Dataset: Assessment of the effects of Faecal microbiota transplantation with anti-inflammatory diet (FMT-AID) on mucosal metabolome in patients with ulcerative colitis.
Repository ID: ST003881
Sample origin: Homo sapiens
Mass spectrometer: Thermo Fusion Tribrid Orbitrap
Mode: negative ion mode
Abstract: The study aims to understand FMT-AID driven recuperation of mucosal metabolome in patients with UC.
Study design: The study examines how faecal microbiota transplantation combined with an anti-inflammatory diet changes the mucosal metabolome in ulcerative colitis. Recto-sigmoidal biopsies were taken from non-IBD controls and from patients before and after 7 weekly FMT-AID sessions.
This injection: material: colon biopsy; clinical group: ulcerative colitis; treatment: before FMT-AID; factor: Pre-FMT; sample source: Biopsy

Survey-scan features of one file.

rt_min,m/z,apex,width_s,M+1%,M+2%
3.60,273.0730,5.4e4,11,-,-
3.60,228.0313,2.9e4,18,-,-
3.60,260.9164,1.7e4,73,-,-
3.60,263.0442,1.6e4,9,-,-
3.60,290.0632,1.5e4,11,-,-
3.60,237.0882,1.4e4,25,-,-
3.60,119.9468,1.4e4,57,-,-
3.60,376.0864,1.2e4,89,-,-
3.60,372.9740,1.2e4,35,-,-
3.60,113.0606,7.3e3,44,-,-
3.60,169.0506,6.5e3,35,-,-
3.60,154.9961,5.9e3,20,-,-
3.62,429.1266,7.3e4,12,18,-
3.62,248.9606,5.1e4,82,-,-
3.62,227.0675,2.1e4,12,-,-
3.62,261.8511,2.0e4,80,-,-
3.62,296.9842,1.1e4,71,-,-
3.62,136.8916,9.9e3,117,-,-
3.62,328.9039,8.7e3,64,-,-
3.62,142.9289,8.2e3,85,-,-
3.62,174.0020,7.4e3,21,-,-
3.62,240.8709,5.6e3,35,-,-
3.65,90.9936,3.9e4,20,-,-
3.65,91.0127,3.8e4,7,-,-
3.65,135.9019,8.2e3,50,-,-
3.65,268.8685,7.0e3,64,-,-
3.65,202.0721,6.7e3,34,-,-
3.65,294.9837,6.2e3,12,-,-
3.65,171.9469,5.7e3,11,-,-
3.68,129.9756,3.9e4,96,-,-
3.68,160.9392,1.1e4,112,-,-
3.68,150.0262,8.1e3,78,-,-
3.68,201.1133,7.7e3,55,-,-
3.71,112.0039,8.1e3,43,-,-
3.71,277.8769,6.3e3,44,-,-
3.71,168.9811,5.7e3,11,-,-
3.74,191.0561,8.0e4,12,-,-
3.74,99.0086,4.3e4,34,-,-
3.74,251.0787,2.3e4,12,-,-
3.74,259.0437,1.4e4,11,-,-
